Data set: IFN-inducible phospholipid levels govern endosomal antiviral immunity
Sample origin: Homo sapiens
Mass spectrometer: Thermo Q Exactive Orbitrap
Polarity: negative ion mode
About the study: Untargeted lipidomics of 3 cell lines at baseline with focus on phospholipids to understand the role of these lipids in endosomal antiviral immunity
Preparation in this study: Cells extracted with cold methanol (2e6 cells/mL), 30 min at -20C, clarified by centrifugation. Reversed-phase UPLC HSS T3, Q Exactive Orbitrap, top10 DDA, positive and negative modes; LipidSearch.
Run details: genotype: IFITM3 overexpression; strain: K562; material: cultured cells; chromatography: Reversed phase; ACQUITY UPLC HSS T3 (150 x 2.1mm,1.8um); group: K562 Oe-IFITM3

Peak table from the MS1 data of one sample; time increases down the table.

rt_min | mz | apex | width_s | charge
5.31 | 160.892 | 1.5e4 | 10 | -
5.31 | 217.076 | 4.2e3 | 33 | -
5.31 | 197.021 | 3.9e3 | 16 | -
5.32 | 257.213 | 6.5e3 | 60 | -
5.32 | 221.082 | 4.7e3 | 43 | -
5.33 | 355.251 | 4.5e3 | 30 | -
5.33 | 325.151 | 4.4e3 | 5 | -
5.33 | 207.103 | 4.3e3 | 9 | -
5.33 | 430.873 | 3.9e3 | 3 | -
5.34 | 467.969 | 5.2e3 | 12 | -
5.34 | 255.089 | 4.5e3 | 17 | -
5.34 | 339.328 | 4.2e3 | 46 | -
5.34 | 265.182 | 4.0e3 | 5 | -
5.34 | 185.911 | 3.8e3 | 7 | -
5.34 | 461.154 | 5.1e3 | 12 | -
5.35 | 365.142 | 4.5e3 | 4 | -
5.35 | 564.132 | 4.3e3 | 8 | -
5.35 | 243.125 | 4.3e3 | 8 | -
5.35 | 202.099 | 4.1e3 | 8 | -
5.35 | 272.232 | 4.0e3 | 52 | -
5.36 | 153.092 | 4.0e3 | 29 | -
5.37 | 394.153 | 7.2e3 | 3 | -
5.38 | 501.137 | 8.2e3 | 11 | -
5.38 | 342.130 | 5.2e3 | 53 | -
5.38 | 428.875 | 4.1e3 | 15 | -
5.39 | 211.851 | 5.5e3 | 12 | -
5.39 | 295.266 | 4.6e3 | 26 | -
5.39 | 222.114 | 4.6e3 | 20 | -
5.39 | 370.162 | 4.1e3 | 5 | -
5.40 | 182.082 | 3.8e3 | 30 | -
5.41 | 150.067 | 2.4e4 | 9 | -
5.41 | 226.190 | 4.5e3 | 10 | -
5.41 | 208.109 | 4.3e3 | 4 | -
5.41 | 225.125 | 4.1e3 | 11 | -
5.41 | 505.377 | 4.1e3 | 12 | -
5.41 | 206.094 | 4.0e3 | 18 | -
5.42 | 270.217 | 1.4e4 | 68 | -
5.42 | 232.966 | 4.3e3 | 29 | -
5.43 | 172.098 | 4.4e3 | 40 | -
5.43 | 212.104 | 3.8e3 | 14 | -
